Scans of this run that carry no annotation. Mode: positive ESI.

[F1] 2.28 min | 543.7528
strong (>30%): 226.1198 373.1718
medium (5-30%): 115.0873 143.1169 198.1263 216.0964 227.1214 241.0834 258.1084 259.0923 276.1188 300.1538 356.1464 357.1463 374.1753 384.1910
weak (<5%): 70.0646 86.0984 129.0639 129.0963 130.0516 148.0612 157.0594 159.0771 169.0972 171.1142 187.0702 202.0815 247.1294 260.0951 285.1216 375.1734 401.2147 472.2534

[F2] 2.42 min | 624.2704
strong (>30%): 622.0291
medium (5-30%): 136.0756 274.1401 540.0056
weak (<5%): 185.0927 393.9719 477.9900 558.0169

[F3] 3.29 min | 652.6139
strong (>30%): 129.1030 130.0506 147.0772 216.0992 216.1356 226.1199 354.2160 530.2967 643.3813
medium (5-30%): 70.0665 84.0455 105.0666 115.0873 169.1346 183.1499 197.1296 198.1252 233.1299 303.1322 337.1905 357.2187 370.7221 407.2440 425.2547 431.2282 480.2236 497.2499 512.2861 524.3221 531.2997 621.3752 627.3498 628.2917 632.3790 632.8802 644.3824

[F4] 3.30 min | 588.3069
strong (>30%): 166.0872 169.1346 197.1297 263.1407 326.1733
medium (5-30%): 70.0667 120.0808 170.1375 181.0984 198.1332 209.0932 264.1437 327.1760 374.1732 392.1837 588.3068
weak (<5%): 167.0907 182.1003 199.1111 201.1264 210.0960 227.1027 229.1192 298.1767 308.1639 375.1773 393.1894 423.2272

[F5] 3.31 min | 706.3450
strong (>30%): 136.0764 203.1040
medium (5-30%): 70.0665 129.1036 183.1505 204.1067 211.1445 217.0859 235.1450 236.1493 263.1400 268.1685 274.1402 351.2082 369.2170 386.2432 497.2700 661.3416
weak (<5%): 101.0717 130.0514 137.0814 169.0995 169.1330 197.1291 226.1209 230.1180 240.1353 264.1408 269.1279 287.1349 380.1474 397.2471 479.2598 498.2743 632.3424 660.3412

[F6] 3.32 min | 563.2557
strong (>30%): 120.0820 136.0769 207.1148 329.1530
medium (5-30%): 121.0850 137.0803 182.0829 208.1180 235.1100 283.1467 330.1564
weak (<5%): 103.0554 165.0564 236.1133 284.1496 311.1418 382.1812

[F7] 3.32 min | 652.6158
strong (>30%): 129.1030 130.0511 147.0773 185.0944 216.1004 216.1358 226.1210 267.1368 354.2175 364.1914 530.2985 643.3833
medium (5-30%): 70.0672 84.0461 105.0671 157.0982 169.1351 180.1032 183.1513 198.1258 217.0844 288.1214 303.1342 365.1962 370.7230 425.2573 431.2292 480.2267 497.2520 512.2863 524.3234 531.3016 627.3539 632.3806 632.8850 644.3886

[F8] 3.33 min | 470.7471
strong (>30%): 136.0768 183.1511
medium (5-30%): 84.0459 110.0722 137.0804 165.0566 182.0826 211.1463 231.1267 235.1470 247.1105 268.1689 293.1171 351.2062
weak (<5%): 70.0667 86.0981 101.0725 119.0504 123.0467 129.1034 141.0666 159.0778 183.1145 184.1534 226.1207 227.1057 236.1486 251.1585 254.1548 263.1415 269.1273 292.1332 325.1906 352.2091 369.2184 386.2426

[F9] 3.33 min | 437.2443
strong (>30%): 136.0769
medium (5-30%): 137.0801 146.1190 147.0457 181.0989 197.1303 202.0882 256.1682 257.1534
weak (<5%): 91.0552 119.0502 164.0717 182.1022 258.0793 275.1047 292.1313

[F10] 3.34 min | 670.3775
strong (>30%): 84.0460 101.0725 129.1040 198.1263 200.1056 201.0901 216.1010 216.1369 218.1163 226.1217 354.2184 370.7237 425.2570 524.3259 530.3000 632.3826 632.8841 643.3854
medium (5-30%): 70.0668 105.0674 169.1361 183.1521 233.1310 303.1349 337.1924 371.2246 431.2299 480.2269 497.2537 512.2889 531.3043 600.3008 621.3797 627.3545 628.2955 644.3880

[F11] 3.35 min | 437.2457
strong (>30%): 136.0772
medium (5-30%): 137.0803 146.1192 147.0458 181.0994 197.1310 202.0883 256.1685 257.1531
weak (<5%): 84.0459 86.0977 91.0554 119.0502 129.1034 164.0730 182.1024 183.1525 196.1477 211.1484 258.0789 275.1068 292.1325

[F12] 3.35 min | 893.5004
strong (>30%): 632.3821 681.9180 893.5009
medium (5-30%): 105.0673 129.1034 200.1054 201.0902 216.1005 216.1367 218.1159 226.1219 233.1298 303.1341 354.2180 355.2225 370.7239 425.2573 428.2578 431.2315 512.2919 524.3262 525.3300 530.3004 531.3024 623.3792 632.8842 633.3852 643.3862 644.3884 667.9211 682.4179 682.9212 683.4231 720.4493 839.5094 840.5132

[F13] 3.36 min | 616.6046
strong (>30%): 129.1039 200.1057 201.0899 216.1366 226.1217 315.2064 428.2917
medium (5-30%): 70.0669 84.0460 84.0828 101.0728 136.0773 169.1353 183.1513 197.1313 198.1268 211.1466 218.1162 233.1316 256.1698 297.1953 310.2143 354.2181 369.2549 400.2977 407.2474 425.2570 480.2265 497.2514 524.3251 524.8372 525.3389 540.0139 574.3722 574.8712 600.2997

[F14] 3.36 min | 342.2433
strong (>30%): 243.1732
medium (5-30%): 70.0670 86.0982 120.0817 130.0664 136.0769 146.1193 169.1359 244.1771
weak (<5%): 72.0832 84.0464 91.0557 98.0604 119.0499 131.1189 132.0820 137.0806 159.0942 170.0609 180.1051 183.1518 197.1303

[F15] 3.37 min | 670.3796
strong (>30%): 70.0673 84.0460 101.0730 129.1043 198.1268 200.1056 201.0904 216.1013 216.1376 218.1165 226.1224 354.2195 370.7243 425.2597 497.2559 524.3301 530.3013 632.3848 632.8853 643.3873
medium (5-30%): 105.0677 115.0883 169.1370 183.1523 233.1321 303.1338 356.2004 426.2590 431.2325 480.2285 512.2910 531.3065 600.3012 621.3839 627.3567 644.3889

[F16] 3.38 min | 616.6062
strong (>30%): 129.1045 200.1061 201.0918 216.1380 226.1223 315.2075 428.2938 540.0142
medium (5-30%): 70.0674 84.0464 84.0830 101.0725 115.0874 169.1365 183.1512 197.1310 198.1278 211.1472 218.1173 233.1341 256.1701 297.1978 310.2175 311.2142 354.2194 369.2556 400.2996 425.2588 429.3000 477.9979 480.2277 497.2560 524.3266 525.3411 574.3716 600.3010

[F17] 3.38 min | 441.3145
strong (>30%): 183.1521 211.1478
medium (5-30%): 70.0670 86.0979 120.0820 129.1034 184.1555 199.1829 212.1510 231.1751 324.2325
weak (<5%): 84.0841 114.0927 136.0762 227.1806 229.1609 441.3156

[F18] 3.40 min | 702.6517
strong (>30%): 130.0521 147.0789 173.1317 201.1271 226.1227 354.2205
medium (5-30%): 70.0674 84.0466 86.0986 101.0733 129.1046 169.1364 183.1525 198.1279 216.1021 216.1388 233.1321 337.1944 356.2004 357.2194 425.2598 470.7860 480.2294 497.2555 503.2564 524.3295 530.3026 621.3831 628.2988 631.3524 643.3889

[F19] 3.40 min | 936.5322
strong (>30%): 936.5325
medium (5-30%): 129.1049 147.0786 173.1318 201.1266 226.1227 354.2206 357.2204 425.2583 524.3284 730.4230 732.4450 732.9476 733.4481 781.9811 782.4818 782.9831 843.5091 884.4795 884.9813
weak (<5%): 198.1269 216.1018 337.1932 355.2226 503.2562 525.3316 622.8197 623.3209 631.3533 723.4423 723.9421 731.4274 767.9828 783.4862 844.5125 885.4838

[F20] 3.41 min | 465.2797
strong (>30%): 136.0780
medium (5-30%): 70.0687 84.0470 86.0987 110.0732 120.0829 129.1033 137.0828 155.0844 156.0790 183.1542 193.1000 217.1365 231.1268 295.1708 337.2298 365.2282 366.2208 423.2443
weak (<5%): 84.0838 119.0503 121.0875 127.0879 132.1041 143.1201 166.0906 171.1164 172.1215 197.1346 221.0986 233.1330 240.1759 251.1608 252.1380 253.1697 296.1744

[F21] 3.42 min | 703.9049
strong (>30%): 130.0522 147.0790 173.1316 201.1270 226.1228 354.2205
medium (5-30%): 70.0673 84.0465 86.0987 101.0731 115.0892 129.1044 169.1364 183.1525 198.1273 216.1020 216.1380 233.1323 337.1938 356.1993 357.2185 407.2483 425.2593 470.7849 480.2301 497.2555 503.2558 524.3293 530.3031 621.3833 628.2984 631.3524 643.3871

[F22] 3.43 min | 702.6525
strong (>30%): 130.0523 147.0792 173.1321 201.1276 226.1236 354.2210
medium (5-30%): 70.0676 84.0468 86.0985 101.0733 115.0893 129.1052 169.1372 183.1533 198.1281 216.1024 216.1382 233.1321 239.1549 240.1394 303.1364 337.1946 356.2017 357.2195 425.2599 470.7867 480.2322 497.2571 503.2565 524.3303 530.3045 628.2986 631.3535 643.3915

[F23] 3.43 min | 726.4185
strong (>30%): 130.0524 147.0791 169.1370 185.1687 197.1324 213.1639 226.1232 354.2208 425.2594 524.3293
medium (5-30%): 70.0671 86.0985 170.1402 183.1532 186.1709 198.1294 211.1488 233.1339 239.1548 240.1390 310.2188 356.2004 357.2198 407.2485 426.2621 455.2695 492.7601 496.3350 525.3326 621.3840 655.3633 655.6996 656.0334 706.3746 706.8784 720.4546

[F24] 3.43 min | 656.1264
strong (>30%): 129.1046 144.0683 161.0953 216.1028 226.1226
medium (5-30%): 70.0675 84.0459 84.0829 105.0677 115.0891 130.0527 145.0709 147.0784 169.1368 183.1531 198.1280 216.1380 233.1334 303.1361 354.2207 370.7265 371.2314 425.2610 431.2323 480.2299 497.2568 512.2902 524.3301 530.3044 600.3008 627.3585 628.3020 632.3857 632.8893 643.3903 644.3920

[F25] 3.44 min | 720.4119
strong (>30%): 129.1046 173.1319 200.1068 201.0912 201.1269 218.1176 226.1231 354.2206 425.2592 524.3292
medium (5-30%): 70.0676 84.0467 86.0988 101.0732 169.1365 183.1522 198.1279 216.1022 216.1388 233.1325 337.1941 356.2000 470.7855 503.2560 621.3839 628.2990 631.3534 643.3893 706.3745 706.8771

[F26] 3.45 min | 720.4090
strong (>30%): 129.1043 173.1313 200.1060 201.0904 201.1264 218.1167 226.1222 354.2196 425.2581 524.3273
medium (5-30%): 70.0672 84.0462 86.0984 101.0727 169.1360 183.1521 198.1269 216.1010 216.1377 233.1313 337.1920 356.1992 470.7839 480.2279 503.2541 621.3821 628.2964 631.3509 643.3857 706.3718 706.8739

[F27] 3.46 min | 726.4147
strong (>30%): 130.0519 147.0779 169.1363 173.1316 185.1676 197.1316 213.1630 226.1214 354.2198 425.2561 524.3273
medium (5-30%): 70.0674 86.0985 115.0895 129.1043 183.1521 186.1706 198.1281 201.1268 211.1470 216.1016 233.1327 240.1376 243.1482 310.2177 356.1993 357.2152 407.2469 426.2596 455.2695 496.3294 525.3317 621.3792 626.6543 706.3681 720.4506

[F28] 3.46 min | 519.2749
strong (>30%): 86.0983 110.0734 120.0824 129.0672 129.1041 136.0777 171.0786 187.1105 189.0901 217.0848 223.1580
medium (5-30%): 70.0683 72.0832 84.0460 101.0721 116.0720 137.0809 145.0978 166.0894 169.1358 181.1005 201.1265 228.1392 229.1204 239.1572 244.0963 251.1555 268.1693 292.1333 316.1561 343.1670 365.1998 366.2136 458.1960 466.2451 494.2410

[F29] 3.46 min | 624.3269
strong (>30%): 622.0388
medium (5-30%): 540.0139
weak (<5%): 475.9997 477.9973 558.0247

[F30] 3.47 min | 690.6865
strong (>30%): 226.1224 331.1665 428.2210
medium (5-30%): 120.0830 195.1167 212.1428 216.1007 217.0865 234.1125 235.1226 269.1111 278.1551 296.1654 314.1406 323.1760 363.1851 367.2393 380.1779 380.6804 395.2357 397.1716 429.2225 471.2480 485.2475 485.7499 526.2797 533.7742 623.8231 624.3223 632.8257 633.3275 673.3544 673.8577 682.3613 682.8616 683.3634

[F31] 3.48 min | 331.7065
strong (>30%): 86.0978 113.1084 120.0820 141.1036 155.1194 166.0879 175.1210 253.1686 288.2057 305.1641 322.1907
medium (5-30%): 70.0671 87.0572 98.0249 110.0245 112.0882 115.0877 138.0928 156.1170 158.0941 171.1141 183.1150 183.1386 185.1054 200.1416 206.1410 209.1675 237.1624 254.1715 262.1576 263.1424 270.1950 271.1790 289.2092 306.1676 323.1938

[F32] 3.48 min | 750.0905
strong (>30%): 169.1351 185.1667 197.1304 200.1051 201.0889 213.1619 218.1161 226.1209 354.2174 425.2551 524.3248
medium (5-30%): 70.0668 86.0975 101.0724 115.0881 183.1508 186.1702 198.1273 211.1459 233.1302 310.2154 356.1958 407.2458 426.2574 428.2554 455.2668 496.3283 525.3284 621.3770 679.3727 706.3677 706.8674 720.4478 721.4491

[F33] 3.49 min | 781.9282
strong (>30%): 86.0979 129.1029 136.0767 181.0992 215.1412 229.0963 239.1519 240.1371 243.1113 257.1635 268.1687 276.1380 277.1216 292.1324 294.1479 357.1552 381.2534 420.1918 781.9254
medium (5-30%): 101.0723 197.1304 212.0683 228.1365 243.1345 340.1298 391.1664 408.1928 464.7705 522.2351 548.2859 635.3547 699.3868 699.8876 744.4106 773.4141 773.9150

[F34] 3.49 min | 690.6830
strong (>30%): 120.0815 269.1091 331.1652 428.2183
medium (5-30%): 195.1149 212.1415 216.0997 217.0845 226.1198 234.1115 278.1515 296.1635 323.1746 332.1660 363.1795 380.1738 380.6759 395.2311 397.1691 429.2206 471.2463 485.2447 485.7448 526.2771 533.7708 534.2708 623.8169 624.3167 632.8221 633.3240 673.3505 673.8542 674.3494 682.3602 682.8562 683.3600

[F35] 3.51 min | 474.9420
strong (>30%): 120.0819 129.1031 130.0508 136.0765 147.0774
medium (5-30%): 70.0666 84.0455 84.0823 86.0974 103.0547 121.0850 130.1068 152.1442 181.1350 183.1504 197.1666 207.1144 226.1202 235.1096 244.1309 313.1530 331.1631 444.2526
weak (<5%): 137.0808 162.0929 200.1405 209.0935 211.1460 247.1461 249.1603 254.1519 332.1278 350.1381 357.2169 426.2381 448.2951

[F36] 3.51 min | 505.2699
strong (>30%): 199.1091 227.1041
medium (5-30%): 70.0668 86.0977 120.0821 166.0876 197.1291 200.1120 215.1401 228.1072 243.1356 279.1727 340.1895 505.2700
weak (<5%): 102.0559 129.1039 216.1435 225.1250 280.1743 341.1916 358.2008

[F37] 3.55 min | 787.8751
strong (>30%): 203.1034 299.1403 327.1355
medium (5-30%): 136.0762 183.1502 204.1062 268.1664 274.1409 300.1438 328.1388 426.2044 497.2740
weak (<5%): 70.0664 137.0786 211.1449 217.0825 269.1261 287.1366 351.2044 369.2155 380.1471 386.2418 427.2074 451.1845 479.2635 523.2562 632.3411 660.3387 743.3743 761.3856

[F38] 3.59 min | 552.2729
strong (>30%): 136.0752 299.1383
medium (5-30%): 101.0710 137.0784 165.0540 182.0805 183.1487 211.1436 247.1075 268.1651 292.1291 293.1131 300.1411 327.1332 328.1356 351.2016 369.2116
weak (<5%): 70.0660 84.0447 119.0491 141.0653 159.0762 184.1517 197.1281 230.1131 254.1490 269.1234 294.1153 310.1390 333.1064 352.2040 386.2396 426.2013 433.1692 497.2689 523.2545

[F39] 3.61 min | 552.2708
strong (>30%): 136.0748 299.1373
medium (5-30%): 137.0777 165.0535 182.0803 183.1479 211.1431 247.1059 268.1638 292.1273 293.1115 300.1402 327.1318 328.1350 351.2010 369.2113
weak (<5%): 70.0659 84.0446 101.0704 119.0485 141.0640 184.1508 197.1272 230.1126 254.1490 269.1228 269.1664 294.1150 310.1371 352.2030 368.2278 386.2369 426.2001 433.1694 497.2706 523.2508

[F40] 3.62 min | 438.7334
strong (>30%): 146.0584 188.0694
medium (5-30%): 70.0656 84.0802 104.0524 120.0799 129.1015 132.0793 136.0747 144.0798 159.0901 181.1333 183.1474 189.0737 205.0978 212.1369 374.2356 386.2358
weak (<5%): 86.0954 110.0694 130.0633 139.1214 147.0621 157.0965 167.1174 169.1327 170.0578 185.0914 185.1268 186.1236 211.1426 229.1534 230.1487 251.1486 287.1664 331.1970

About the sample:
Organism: Mus musculus
MS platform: impact
Method: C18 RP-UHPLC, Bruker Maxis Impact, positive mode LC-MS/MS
